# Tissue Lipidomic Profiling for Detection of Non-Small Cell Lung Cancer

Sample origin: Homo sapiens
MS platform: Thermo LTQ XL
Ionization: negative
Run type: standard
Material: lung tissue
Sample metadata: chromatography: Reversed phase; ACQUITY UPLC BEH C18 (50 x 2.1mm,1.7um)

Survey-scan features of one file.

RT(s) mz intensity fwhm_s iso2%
663 112.981 8.2e4 38 -
663 112.980 6.5e4 15 -
664 145.051 6.6e4 21 -
670 146.024 4.3e5 29 -
671 132.867 3.6e5 15 -
671 249.978 1.6e5 5 -
671 305.937 9.5e4 9 -
678 112.981 8.6e4 68 -
686 140.024 9.4e4 183 -
687 126.904 6.4e5 27 -
687 269.960 2.3e5 7 -
687 249.978 1.7e5 5 -
687 305.937 1.6e5 8 -
687 307.934 1.1e5 15 -
687 235.926 1.1e5 13 -
687 162.838 1.1e5 8 -
687 274.961 9.3e4 13 -
687 141.020 8.0e4 47 -
689 107.024 1.5e5 43 -
689 122.035 8.9e4 327 -
690 112.984 8.5e6 106 -
692 132.867 5.3e5 5 -
692 160.841 1.6e5 5 -
692 162.838 1.5e5 5 -
692 131.035 6.1e4 61 -
695 138.019 1.1e5 13 -
696 128.009 4.8e5 53 -
699 146.024 4.5e5 18 -
702 126.904 6.0e5 13 -
702 132.867 2.8e5 11 -
710 132.867 5.4e5 19 -
710 305.937 2.5e5 5 -
710 269.960 2.5e5 5 -
710 231.932 2.1e5 5 -
710 160.841 1.9e5 5 -
710 136.862 1.8e5 12 -
710 162.838 1.5e5 5 -
710 249.978 1.3e5 6 -
710 187.941 1.3e5 5 -
710 307.934 1.2e5 5 -
